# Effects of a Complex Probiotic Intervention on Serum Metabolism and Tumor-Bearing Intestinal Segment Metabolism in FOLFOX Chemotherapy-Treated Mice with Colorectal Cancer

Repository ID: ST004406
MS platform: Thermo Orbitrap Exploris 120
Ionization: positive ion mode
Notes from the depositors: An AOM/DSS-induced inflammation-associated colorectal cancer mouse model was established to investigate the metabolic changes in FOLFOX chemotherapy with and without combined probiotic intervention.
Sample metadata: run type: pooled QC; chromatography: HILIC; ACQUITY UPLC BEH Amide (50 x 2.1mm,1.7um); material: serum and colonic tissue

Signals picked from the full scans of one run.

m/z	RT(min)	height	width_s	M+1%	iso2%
102.128	0.11	1.4e6	5	-	-
88.076	0.11	1.2e6	5	-	-
88.076	0.19	1.3e6	10	-	-
668.076	0.20	2.6e6	2	46	-
163.050	0.20	1.2e5	2	-	-
271.060	0.22	2.9e6	3	-	-
99.092	0.22	2.8e5	8	-	-
527.258	0.22	1.5e5	3	-	-
758.221	0.25	2.1e6	2	-	-
102.919	0.26	3.6e6	3	-	-
568.191	0.26	3.5e6	3	-	-
315.093	0.26	3.2e6	3	-	-
725.140	0.26	3.2e6	3	-	-
640.251	0.26	3.1e6	2	-	-
642.209	0.26	3.0e6	2	-	-
285.010	0.26	2.9e6	3	-	-
373.081	0.26	2.9e6	3	-	-
783.187	0.26	2.6e6	3	-	-
489.056	0.26	2.6e6	2	-	-
672.221	0.26	2.5e6	3	-	-
871.181	0.26	2.5e6	3	67	58
227.022	0.26	2.0e6	3	-	-
747.241	0.26	2.0e6	3	-	-
984.238	0.26	1.4e6	3	-	-
946.786	0.27	3.2e6	3	54	-
250.056	0.27	3.1e6	3	-	-
781.188	0.27	2.9e6	3	-	-
207.033	0.27	2.8e6	3	-	-
968.771	0.27	2.8e6	3	-	-
944.770	0.27	2.7e6	3	66	-
782.187	0.27	2.5e6	3	-	-
190.071	0.27	2.3e6	2	-	-
283.030	0.27	1.9e6	3	-	-
894.755	0.27	1.7e6	3	-	-
1027.321	0.27	1.7e6	3	-	-
948.797	0.27	1.7e6	3	-	-
870.753	0.27	1.6e6	3	-	-
357.049	0.27	1.6e6	3	-	-
111.033	0.27	1.5e6	3	-	-
874.785	0.28	3.0e6	5	46	-
970.783	0.28	1.5e6	3	-	-
109.101	0.29	2.3e6	3	-	-
730.538	0.30	2.6e6	3	-	-
742.575	0.31	3.6e6	2	-	-
860.615	0.31	3.4e6	3	-	-
776.560	0.31	3.3e6	3	53	-
745.557	0.31	3.3e6	2	-	-
362.326	0.31	3.1e6	2	-	-
752.560	0.31	3.0e6	3	54	-
778.574	0.31	2.3e6	3	-	-
750.542	0.31	2.1e6	2	-	-
754.573	0.31	1.8e6	3	-	-
81.619	0.31	1.7e6	2	-	-
780.589	0.31	1.6e6	5	-	-
90.055	0.31	1.5e6	3	-	-
87.625	0.31	1.3e6	3	-	-
787.678	0.31	1.1e6	4	-	-
795.569	0.31	1.1e6	3	-	-
840.643	0.31	1.0e6	3	-	-
798.537	0.32	2.9e6	4	47	-
758.642	0.32	2.2e6	3	-	-
87.736	0.32	7.0e5	3	-	-
111.117	0.32	5.5e5	5	-	-
803.603	0.33	1.6e6	5	-	-
727.575	0.33	1.4e6	3	-	-
757.623	0.33	1.3e6	3	-	-
826.563	0.33	1.1e6	3	-	-
833.650	0.33	8.2e5	3	-	-
90.410	0.33	6.8e5	3	-	-
850.568	0.33	6.3e5	2	-	-
273.167	0.33	4.7e5	3	-	-
831.635	0.33	4.4e5	3	-	-
729.592	0.35	3.2e6	3	41	-
78.175	0.35	2.5e6	3	-	-
785.652	0.35	2.3e6	3	47	-
689.559	0.35	2.0e6	3	-	-
725.559	0.35	2.0e6	3	-	-
799.671	0.35	1.6e6	3	-	-
741.531	0.35	1.5e6	3	46	-
608.386	0.35	1.2e6	3	-	-
900.801	0.35	1.1e6	3	60	-
78.287	0.35	9.7e5	3	-	-
426.358	0.35	9.3e5	3	-	-
717.592	0.35	8.2e5	3	-	-
652.412	0.35	6.1e5	3	-	-
876.798	0.35	5.5e5	3	-	-
801.687	0.35	4.6e5	3	-	-
446.399	0.35	4.6e5	5	-	-
684.203	0.35	3.7e5	13	-	-
675.544	0.35	3.6e5	3	-	-
448.342	0.35	3.4e5	11	-	-
130.159	0.35	2.7e5	4	-	-
259.152	0.36	6.2e5	3	-	-
437.374	0.36	2.6e5	4	-	-
237.170	0.37	2.6e6	5	12	-
172.133	0.37	1.8e6	5	-	-
347.222	0.37	6.6e5	5	-	-
90.091	0.37	5.4e5	13	-	-
193.143	0.37	3.8e5	3	-	-
216.196	0.37	3.0e5	3	-	-
581.241	0.37	2.7e5	3	-	-
181.026	0.37	2.6e5	3	-	-
208.170	0.37	1.8e5	3	-	-
99.092	0.38	1.0e6	14	-	-
419.243	0.38	5.1e5	3	-	-
106.065	0.38	3.5e5	3	-	-
356.265	0.38	3.4e5	3	-	-
104.071	0.38	2.0e5	3	-	-
438.379	0.38	2.0e5	3	-	-
346.168	0.39	3.0e6	2	-	-
281.196	0.39	2.7e6	3	-	-
381.312	0.39	1.7e6	2	-	-
316.145	0.39	1.3e6	3	-	-
347.258	0.39	1.0e6	3	-	-
466.353	0.39	9.9e5	3	-	-
114.066	0.39	9.5e5	9	-	-
137.071	0.39	9.0e5	3	-	-
298.222	0.39	8.4e5	4	-	-
148.039	0.39	7.3e5	3	-	-
147.055	0.39	5.7e5	5	-	-
99.055	0.39	5.1e5	5	-	-
314.129	0.39	4.8e5	5	-	-
336.134	0.39	4.1e5	3	-	-
570.458	0.39	3.9e5	11	-	-
132.102	0.39	3.8e5	13	-	-
614.484	0.39	3.4e5	12	-	-
584.473	0.39	3.3e5	11	-	-
540.447	0.39	3.2e5	9	-	-
482.405	0.39	2.8e5	3	-	-
180.138	0.39	2.5e5	3	-	-
628.501	0.39	2.4e5	5	-	-
364.285	0.40	3.3e6	3	-	-
117.102	0.40	2.9e6	2	-	-
255.065	0.40	2.7e6	2	-	-
321.243	0.40	2.7e6	3	-	-
345.243	0.40	2.4e6	3	-	-
88.076	0.40	1.9e6	12	-	-
189.149	0.40	1.9e6	3	-	-
283.206	0.40	1.6e6	2	-	-
146.060	0.40	1.6e6	3	-	-
165.091	0.40	1.5e6	3	-	-
157.076	0.40	1.4e6	5	-	-
114.091	0.40	1.3e6	3	-	-
172.087	0.40	1.2e6	11	-	-
245.136	0.40	1.0e6	5	-	-
159.092	0.40	8.3e5	5	-	-
342.249	0.40	8.3e5	3	-	-
179.128	0.40	8.0e5	3	-	-
122.071	0.40	6.5e5	11	-	-
270.191	0.40	6.4e5	5	-	-
297.243	0.40	5.3e5	7	-	-
103.075	0.40	4.6e5	5	-	-
132.044	0.40	4.5e5	4	-	-
526.431	0.40	3.5e5	12	-	-
433.332	0.40	3.3e5	4	-	-
187.087	0.40	3.2e5	6	-	-
189.066	0.40	3.2e5	9	-	-
658.511	0.40	2.8e5	10	-	-
267.180	0.41	3.2e6	2	-	-
317.211	0.41	2.4e6	4	19	-
83.060	0.41	2.2e6	3	-	-
172.063	0.41	1.9e6	3	-	-
315.161	0.41	1.8e6	3	-	-
220.108	0.41	1.7e6	5	-	-
125.071	0.41	1.6e6	5	-	-
295.227	0.41	1.6e6	2	-	-
277.216	0.41	1.6e6	3	-	-
329.248	0.41	1.2e6	2	-	-
219.076	0.41	1.2e6	4	-	-
299.201	0.41	8.0e5	3	-	-
86.096	0.41	6.5e5	5	-	-
129.102	0.41	5.7e5	2	-	-
314.218	0.41	5.2e5	3	-	-
84.081	0.41	3.2e5	12	-	-
176.071	0.41	2.6e5	11	-	-
219.174	0.41	1.9e5	5	-	-
369.352	0.41	1.8e5	3	-	-
349.238	0.42	3.2e6	3	-	-
221.092	0.42	3.2e6	3	-	-
174.149	0.42	2.6e6	3	-	-
902.576	0.42	2.3e6	3	60	21
351.217	0.42	2.2e6	3	-	-
359.151	0.42	1.5e6	3	-	-
279.232	0.42	1.3e6	3	-	-
231.120	0.42	1.2e6	2	-	-
165.112	0.42	9.4e5	2	-	-
332.316	0.42	6.8e5	3	-	-
329.140	0.42	6.3e5	5	-	-
293.211	0.42	5.6e5	3	-	-
185.071	0.42	5.4e5	5	-	-
97.076	0.42	4.9e5	14	-	-
380.280	0.42	3.2e5	4	-	-
142.123	0.42	2.0e5	3	-	-
354.264	0.43	3.3e6	2	-	-
805.625	0.43	3.3e6	6	-	-
359.220	0.43	2.8e6	3	-	-
375.193	0.43	1.4e6	2	-	-
325.145	0.43	1.0e6	3	-	-
253.165	0.43	1.0e6	3	-	-
382.295	0.43	8.8e5	3	-	-
233.092	0.43	8.3e5	9	-	-
237.149	0.43	6.5e5	4	-	-
205.097	0.43	3.4e5	5	-	-
87.055	0.43	3.1e5	9	-	-
333.206	0.43	3.1e5	3	-	-
102.091	0.43	2.3e5	11	-	-
281.175	0.45	3.2e6	3	-	-
860.587	0.45	2.4e6	2	49	-
858.572	0.45	2.4e6	2	51	-
402.249	0.45	1.4e6	2	-	-
689.560	0.45	1.1e6	9	-	-
783.644	0.45	9.4e5	3	-	-
335.222	0.45	9.1e5	8	-	-
263.164	0.45	7.6e5	2	-	-
207.076	0.45	7.3e5	8	-	-
757.624	0.45	5.8e5	9	-	-
145.076	0.45	5.7e5	7	-	-
755.614	0.45	4.2e5	5	-	-
794.566	0.45	3.6e5	6	-	-
769.555	0.45	3.6e5	7	-	-
144.102	0.45	2.7e5	7	-	-
722.555	0.46	2.7e6	2	-	-
89.060	0.46	2.6e6	3	-	-
732.611	0.46	2.1e6	9	34	-
233.079	0.46	1.5e6	3	-	-
133.086	0.46	1.4e6	3	-	-
78.175	0.46	1.3e6	9	-	-
212.149	0.46	1.2e6	3	-	-
990.703	0.46	1.0e6	3	-	-
170.071	0.46	9.1e5	7	-	-
426.358	0.46	8.3e5	9	-	-
803.605	0.46	7.7e5	5	-	-
745.629	0.46	5.6e5	2	-	-
193.122	0.46	4.8e5	5	-	-
177.112	0.46	4.2e5	4	-	-
675.544	0.46	3.2e5	6	-	-
107.070	0.46	2.6e5	4	-	-
253.143	0.47	3.4e6	3	13	-
284.207	0.47	2.8e6	3	-	-
173.078	0.47	1.9e6	3	-	-
87.401	0.47	1.7e6	5	-	-
277.105	0.47	1.5e6	3	-	-
168.123	0.47	1.3e6	3	-	-
730.593	0.47	6.3e5	8	-	-
118.086	0.47	5.2e5	10	-	-
189.052	0.47	4.6e5	3	-	-
275.125	0.47	4.6e5	3	-	-
611.186	0.47	2.7e5	10	-	-
337.105	0.48	2.6e6	3	-	-
165.076	0.48	1.9e6	3	-	-
328.233	0.48	1.9e6	3	-	-
305.157	0.48	1.9e6	3	-	-
337.235	0.48	1.4e6	3	-	-
306.264	0.48	1.3e6	3	-	-
135.080	0.48	1.0e6	3	-	-
431.315	0.48	8.3e5	3	-	-
331.156	0.48	5.2e5	6	-	-
178.090	0.48	3.5e5	3	-	-
226.159	0.48	3.4e5	14	-	-
788.668	0.48	2.8e5	3	-	-
130.159	0.48	2.7e5	7	-	-
482.404	0.48	1.6e5	3	-	-
398.290	0.49	1.7e6	3	25	-
785.654	0.49	1.5e6	9	67	-
280.264	0.49	1.2e6	3	-	-
298.274	0.49	1.2e6	3	-	-
349.183	0.49	1.1e6	3	-	-
799.670	0.49	1.1e6	8	-	-
702.565	0.49	9.8e5	9	-	-
245.059	0.49	8.3e5	5	-	-
370.259	0.49	7.0e5	3	-	-
375.214	0.49	5.9e5	3	-	-
451.165	0.49	4.5e5	4	-	-
391.189	0.49	4.0e5	3	-	-
728.566	0.49	3.0e5	4	-	-
575.467	0.49	2.8e5	5	-	-
685.204	0.49	2.4e5	5	-	-
199.180	0.49	2.1e5	11	-	-
396.275	0.49	2.0e5	6	-	-
494.405	0.50	2.2e6	3	30	-
365.157	0.50	1.3e6	3	-	-
729.592	0.50	1.3e6	9	-	-
372.259	0.50	1.1e6	3	-	-
130.086	0.50	7.3e5	5	-	-
185.128	0.50	7.1e5	3	-	-
759.643	0.50	5.0e5	8	-	-
206.139	0.50	4.3e5	3	-	-
149.071	0.50	3.9e5	9	-	-
227.175	0.50	3.4e5	3	-	-
135.044	0.50	3.3e5	7	-	-
104.071	0.50	2.3e5	3	-	-
228.196	0.50	1.8e5	3	-	-
371.228	0.51	3.3e6	4	16	-
409.184	0.51	1.3e6	4	-	-
365.232	0.51	1.1e6	3	-	-
393.210	0.51	8.3e5	4	-	-
416.285	0.51	6.7e5	4	-	-
122.081	0.51	6.0e5	17	-	-
90.410	0.51	4.2e5	7	-	-
864.588	0.51	4.1e5	3	-	-
801.685	0.51	3.4e5	7	-	-
348.311	0.51	3.3e5	3	-	-
113.071	0.51	2.4e5	6	-	-
701.559	0.52	2.2e6	5	-	-
716.567	0.52	1.8e6	3	-	-
453.210	0.52	1.3e6	5	-	-
538.431	0.52	1.2e6	3	-	-
251.128	0.52	8.5e5	3	-	-
188.967	0.52	7.3e5	3	-	-
792.552	0.52	7.0e5	2	-	-
110.071	0.52	6.1e5	7	-	-
460.312	0.52	5.6e5	3	-	-
561.488	0.52	4.1e5	3	-	-
577.482	0.52	4.0e5	3	-	-
140.118	0.52	3.8e5	7	-	-
758.479	0.52	3.8e5	7	-	-
720.590	0.52	3.2e5	5	-	-
235.133	0.52	2.2e5	3	-	-
165.051	0.52	1.8e5	5	-	-
872.652	0.53	3.5e6	3	54	-
900.683	0.53	1.2e6	3	-	-
415.254	0.53	1.1e6	3	-	-
386.254	0.53	7.7e5	3	-	-
437.235	0.53	7.0e5	4	-	-
116.071	0.53	6.9e5	4	-	-
81.045	0.53	6.8e5	11	-	-
582.457	0.53	6.5e5	3	-	-
140.002	0.53	6.4e5	8	-	-
177.066	0.53	5.1e5	4	-	-
775.607	0.53	3.9e5	6	-	-
559.472	0.53	3.3e5	3	-	-
787.509	0.53	2.3e5	5	-	-
90.521	0.53	2.0e5	5	-	-
876.683	0.54	3.4e6	3	60	-
87.400	0.54	3.1e6	6	-	-
844.621	0.54	3.0e6	3	53	-
878.699	0.54	2.3e6	3	52	-
90.178	0.54	1.9e6	3	-	-
840.588	0.54	1.2e6	2	-	-
205.097	0.54	1.0e6	3	-	-
481.262	0.54	5.8e5	4	-	-
852.684	0.56	3.0e6	3	53	-
866.660	0.56	1.8e6	3	-	-
497.236	0.56	1.5e6	4	-	-
802.574	0.56	1.2e6	2	-	-
92.957	0.57	3.5e6	3	-	-
870.539	0.57	3.1e6	3	58	-
92.286	0.57	1.9e6	3	-	-
85.175	0.57	1.8e6	3	-	-
88.290	0.57	1.8e6	3	-	-
764.560	0.57	1.5e6	3	44	-
541.262	0.57	1.2e6	3	-	-
870.693	0.57	7.1e5	3	-	-
819.571	0.58	1.6e6	3	-	-
842.663	0.58	1.4e6	2	-	-
91.177	0.58	1.3e6	3	-	-
201.645	0.58	1.2e6	3	-	-
841.646	0.58	1.0e6	3	-	-
90.291	0.59	3.2e6	3	-	-
773.625	0.59	1.9e6	2	-	-
302.305	0.59	1.6e6	3	-	-
90.403	0.59	1.6e6	3	-	-
774.638	0.59	1.2e6	5	-	-
195.645	0.59	1.2e6	4	-	-
740.558	0.59	1.2e6	5	-	-
88.958	0.59	7.7e5	3	-	-
794.567	0.60	3.2e6	3	63	-
608.387	0.60	1.9e6	8	63	-
86.728	0.60	1.8e6	4	-	-
87.736	0.60	1.8e6	5	-	-
854.623	0.60	1.0e6	3	-	-
829.615	0.60	1.0e6	5	-	-
87.510	0.61	3.3e6	3	-	-
787.527	0.61	2.3e6	4	-	-
85.955	0.61	9.4e5	3	-	-
84.733	0.62	3.0e6	4	-	-
84.062	0.62	2.6e6	4	-	-
764.525	0.62	2.6e6	5	47	-
85.843	0.62	2.2e6	4	-	-
189.645	0.62	2.1e6	5	41	-
718.574	0.62	2.0e6	6	65	-
766.534	0.62	1.8e6	6	51	-
778.539	0.62	1.6e6	4	-	-
754.538	0.62	1.6e6	3	56	-
784.078	0.62	1.5e6	4	-	-
189.767	0.62	1.3e6	3	-	-
757.591	0.62	1.1e6	5	-	-
1162.856	0.62	1.1e6	3	-	-
716.557	0.62	9.5e5	3	-	-
193.098	0.62	8.0e5	3	-	-
86.840	0.62	8.0e5	4	-	-
189.639	0.62	7.9e5	5	-	-
88.503	0.62	7.1e5	7	-	-
190.019	0.62	6.0e5	3	-	-
189.894	0.62	5.8e5	3	-	-
700.526	0.63	2.3e6	4	-	-
728.561	0.63	2.2e6	7	-	-
74.060	0.63	2.0e6	3	-	-
652.408	0.63	1.6e6	4	-	-
771.064	0.63	1.6e6	3	-	-
